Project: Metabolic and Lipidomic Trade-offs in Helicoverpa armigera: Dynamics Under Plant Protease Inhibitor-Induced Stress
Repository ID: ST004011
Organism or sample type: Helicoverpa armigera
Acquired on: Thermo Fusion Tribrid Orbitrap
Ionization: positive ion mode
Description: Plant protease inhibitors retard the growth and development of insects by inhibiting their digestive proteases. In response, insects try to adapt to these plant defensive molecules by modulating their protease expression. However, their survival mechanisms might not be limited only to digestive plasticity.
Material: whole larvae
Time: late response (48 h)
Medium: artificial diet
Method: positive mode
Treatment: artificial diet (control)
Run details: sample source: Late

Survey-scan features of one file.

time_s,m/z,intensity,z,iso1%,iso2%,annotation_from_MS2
687,790.5599,1.3e6,1,35,-,
688,747.6016,1.9e7,1,45,10,
690,726.5442,1.7e7,1,47,-,C41H76NO7P [M+H]+
690,717.5913,1.0e7,1,43,12,SM 35:1;O2; C40H81N2O6P [M+H]+
690,802.5985,6.5e6,1,63,18,
690,520.5092,4.6e6,1,38,6,
692,689.5599,1.2e7,1,44,9,
692,538.5199,1.0e7,1,33,5,
692,759.6004,7.0e6,1,49,12,
692,562.5199,6.5e6,1,41,8,C36H68NO3+
692,752.5596,4.8e6,1,55,13,
692,751.5730,3.0e6,1,41,90,
692,728.6042,2.3e6,-,-,-,
692,560.5020,1.4e6,1,34,-,
693,729.5913,9.5e7,1,46,11,C41H82N2O6P+
693,608.5255,4.8e6,1,47,7,C37H70NO5+
697,744.5549,2.0e8,1,46,10,
697,634.5412,4.3e7,1,42,10,
697,766.5364,6.8e6,1,47,11,
697,770.5703,6.1e6,1,57,-,C43H81NO8P+
698,772.5858,4.2e7,1,46,13,C43H82NO8P [M+H]+
698,728.5601,1.4e7,-,-,-,C41H79NO7P+
698,639.4964,2.6e6,1,46,12,
698,730.5653,1.4e6,-,-,-,
698,617.5150,1.1e6,1,47,-,
700,490.4257,1.7e7,1,31,6,C31H56NO3+
700,473.3991,7.0e6,1,37,5,alpha-TOCHOPHERYL ACETATE; C31H52O3 [M+H]+
700,279.2319,3.1e6,1,23,-,C18H31O2+
700,768.5912,2.1e6,1,52,-,PC O-36:4; C44H82NO7P [M+H]+
700,532.4398,1.0e6,1,37,-,
702,568.5668,8.8e7,1,39,8,C36H74NO3+
702,798.6014,2.8e6,1,48,15,C45H85NO8P+
702,794.5670,1.4e6,-,-,-,
704,749.6178,6.0e6,1,49,12,
704,719.6077,1.6e6,1,48,15,
705,537.5358,1.5e6,1,34,-,
707,760.5861,5.7e8,1,46,12,C42H82NO8P [M+H]+
707,782.5688,1.6e7,1,51,-,C42H82NNaO8P+
707,734.5702,1.1e7,1,51,10,
707,594.5826,7.1e6,1,40,8,C38H76NO3+
707,785.0883,1.1e6,-,-,-,
709,429.3729,1.5e6,1,27,-,C29H49O2+
712,663.4546,1.3e8,1,44,11,
712,680.4810,1.0e8,1,43,11,
712,753.5891,4.9e6,1,34,9,C41H83N2NaO6P+
712,685.4362,2.6e6,1,42,13,
714,731.6070,2.0e8,1,47,11,C41H84N2O6P+
714,773.6176,1.8e7,1,47,13,
714,546.5250,3.6e6,1,41,-,C36H68NO2+
714,702.5444,1.7e6,1,34,-,C39H77NO7P+
716,582.5461,1.4e6,-,-,-,C36H72NO4+
717,728.5598,7.5e7,1,46,11,C41H79NO7P+
717,790.6126,2.9e6,-,-,-,
717,750.5417,2.7e6,1,48,-,
717,743.6068,2.6e6,1,56,10,SM 37:2;O2; C42H83N2O6P [M+H]+
717,704.5599,2.2e6,1,37,-,C39H79NO7P+
717,584.5258,1.2e6,1,42,-,DG 32:1; C35H66O5 [M+NH4]+
719,787.5614,2.4e6,-,-,-,
719,786.6572,1.6e6,1,39,-,
719,798.0944,1.1e6,-,-,-,
721,786.5693,8.6e6,1,42,-,
721,786.5595,5.1e6,1,72,-,
722,786.6020,6.8e8,1,47,13,C44H85NO8P+
722,812.6171,1.8e7,1,51,13,C46H87NO8P+
722,575.5041,1.4e6,1,27,-,
724,610.5410,3.3e7,1,41,8,
724,584.5619,2.5e6,1,33,-,
724,615.4966,2.2e6,1,42,-,
724,752.5579,1.6e6,-,-,-,
726,636.5568,8.5e7,1,41,9,DG 36:3; C39H70O5 [M+NH4]+
726,730.5759,3.8e7,1,47,11,C41H81NO7P+
726,746.5703,3.8e7,1,44,12,
726,601.5196,2.1e6,1,38,-,
726,619.5302,1.7e6,1,46,-,
726,768.5523,1.6e6,-,-,-,
726,337.2737,1.2e6,1,29,-,
726,600.5204,1.2e6,-,-,-,
727,590.5511,4.4e6,1,40,-,
727,641.5121,4.2e6,1,41,13,C39H70O5 [M+Na]+
727,754.5756,4.0e6,1,50,-,C43H81NO7P+
727,780.6526,1.7e6,1,49,-,
731,566.5512,1.8e7,1,39,-,
731,763.6335,2.6e6,1,44,13,
733,733.6238,1.3e7,1,49,10,
733,548.5406,7.0e6,1,38,8,
733,816.6143,2.0e6,1,47,21,
733,640.6243,1.0e6,1,42,-,
735,775.6334,1.6e7,1,51,-,
735,808.5833,1.6e7,1,47,13,
735,588.5334,2.2e6,1,43,-,
735,809.0856,1.0e6,-,-,-,
736,742.5755,3.9e6,1,48,-,C42H81NO7P+
738,796.5835,1.4e6,1,71,-,
740,774.6019,2.7e7,1,46,12,
740,624.5569,1.5e6,1,51,-,DG 35:2; C38H70O5 [M+NH4]+
740,876.5709,1.4e6,1,45,19,
741,744.5920,2.3e6,1,34,-,
743,745.6227,1.5e7,1,42,-,SM 37:1;O2; C42H85N2O6P [M+H]+
745,652.5518,1.3e7,1,39,10,C39H74NO6+
745,591.4966,7.1e6,1,33,5,
745,787.6277,4.5e6,-,-,-,
745,1160.0042,4.0e6,1,75,37,
745,788.6342,3.8e6,1,29,5,
745,565.5672,3.7e6,1,33,6,
745,293.2476,3.5e6,1,17,-,C19H33O2+
745,551.5039,3.4e6,1,37,7,C35H67O4+
745,610.5776,3.0e6,1,45,5,C38H76NO4+
745,604.5670,2.1e6,1,37,-,C39H74NO3+
745,592.5306,1.4e6,1,55,10,
745,598.5775,1.4e6,1,40,-,
745,657.5072,1.1e6,1,36,-,
747,757.6226,1.4e7,1,45,-,SM 38:2;O2; C43H85N2O6P [M+H]+
747,1186.0198,6.1e6,1,74,31,
747,586.5412,5.8e6,1,36,8,DG 32:0; C35H68O5 [M+NH4]+
747,574.5564,2.1e6,1,43,10,
747,678.5675,1.8e6,-,-,-,C41H72O6 [M+NH4]+
747,592.5673,1.8e6,1,41,-,
747,688.6095,1.5e6,1,37,13,
747,580.5670,1.5e6,1,41,-,
747,1181.0647,1.2e6,1,98,-,
749,596.5984,7.9e7,1,43,8,C38H78NO3+
749,617.5121,1.0e7,1,39,7,C37H70NaO5+
750,612.5570,5.6e7,1,41,9,DG 34:1; C37H70O5 [M+NH4]+
750,577.5196,3.3e6,1,40,10,C37H69O4+
750,595.5308,2.2e6,1,36,-,C37H71O5+
750,313.2738,1.9e6,1,21,-,
752,638.5727,9.2e7,1,42,9,DG 36:2; C39H72O5 [M+NH4]+
752,756.5911,2.7e7,1,46,-,C43H83NO7P+
752,732.5908,1.0e7,1,50,12,C41H83NO7P+
752,339.2894,4.3e6,1,22,-,C21H39O3+
752,603.5352,3.0e6,1,40,7,C39H71O4+
752,621.5459,2.1e6,1,45,9,C39H72O5 [M+H]+
754,622.6139,1.2e7,1,43,9,C40H80NO3+
754,643.5277,1.0e7,1,45,10,
754,777.6494,9.3e6,1,49,12,
754,800.6170,9.3e6,1,51,14,C45H86NO8P [M+H]+
754,770.6068,4.2e6,1,45,-,
754,782.6674,3.4e6,1,57,17,
754,778.5739,1.5e6,1,56,-,
754,756.6501,1.2e6,1,47,-,
756,612.5930,4.7e6,1,47,10,
756,747.6387,2.6e6,1,47,16,
756,664.5884,1.9e6,1,43,9,DG 38:3; C41H74O5 [M+NH4]+
758,758.6065,1.3e7,1,46,-,
761,618.5826,3.1e6,1,44,-,
761,788.5747,2.9e6,1,47,-,
761,788.5832,2.2e6,-,-,-,
761,788.6599,1.6e6,-,-,-,
761,790.6481,1.1e6,1,36,-,
763,788.6175,3.9e8,1,47,13,C44H86NO8P [M+H]+
763,762.6028,8.0e6,1,49,12,
763,594.5827,3.5e6,1,43,-,
763,576.5722,1.1e6,1,32,-,
765,801.6487,9.9e6,1,52,16,
766,810.5992,1.9e7,1,54,10,C44H86NNaO8P+
766,811.1015,1.4e6,1,19,-,
766,789.5853,1.1e6,-,-,-,
766,746.6066,1.1e6,1,45,-,
768,772.6229,1.1e7,1,47,11,C44H87NO7P+
768,628.5519,2.7e6,1,43,-,TG 34:0; C37H70O6 [M+NH4]+
770,759.6385,3.3e7,1,47,-,SM 38:1;O2; C43H87N2O6P [M+H]+
770,654.5679,3.7e6,1,42,12,C39H72O6 [M+NH4]+
770,781.6212,2.8e6,1,50,-,C43H87N2O6P [M+Na]+
770,878.5871,2.8e6,1,42,14,
770,594.5464,2.0e6,1,40,9,C37H72NO4+
770,771.6385,1.1e6,-,-,-,SM 39:2;O2; C44H87N2O6P [M+H]+
774,696.5937,2.7e6,1,55,15,
774,840.6490,1.9e6,1,59,14,
774,626.6092,1.4e6,1,48,12,
774,836.6152,1.3e6,1,48,-,
775,680.5834,1.4e6,1,44,11,
777,814.6330,2.2e7,1,54,14,C46H88NO8P [M+H]+
777,614.5730,1.0e7,1,43,8,DG 34:0; C37H72O5 [M+NH4]+
777,619.5283,7.5e6,1,40,9,
777,579.5356,6.0e6,1,37,9,C37H71O4+
777,638.6088,1.6e6,1,49,-,C40H80NO4+
777,878.7463,1.5e6,1,58,-,
779,640.5887,1.4e7,1,42,9,DG 36:1; C39H74O5 [M+NH4]+
779,645.5439,3.8e6,1,42,9,
779,791.6636,1.9e6,1,55,16,
781,904.7615,5.4e6,1,63,-,C55H98O8 [M+NH4]+
781,930.7773,4.0e6,1,65,-,C57H104NO8+
781,760.6228,3.0e6,1,38,6,
781,909.7170,2.2e6,1,59,-,
783,761.6510,5.2e6,1,48,12,SM 38:0;O2; C43H89N2O6P [M+H]+
783,935.7326,1.6e6,1,64,-,
783,784.6234,1.5e6,1,44,-,
785,666.6042,3.0e6,1,43,8,DG 38:2; C41H76O5 [M+NH4]+
787,803.6648,3.6e6,1,50,14,
787,656.5834,3.2e6,1,40,-,TG 36:0; C39H74O6 [M+NH4]+
787,640.6246,2.5e6,1,42,11,C40H82NO4+
788,624.6298,2.7e7,1,45,10,
794,802.6332,6.2e6,1,44,11,PC 37:1; C45H88NO8P [M+H]+
796,647.4598,1.9e8,1,45,11,C42H64O3P+
796,698.6089,3.2e6,1,48,8,C45H80NO4+
796,773.6543,1.8e6,1,55,-,SM 39:1;O2; C44H89N2O6P [M+H]+
796,682.5991,1.1e6,1,38,-,
798,880.7613,4.6e6,1,61,-,
798,885.7164,3.5e6,1,52,-,
798,647.4349,1.0e6,1,38,-,
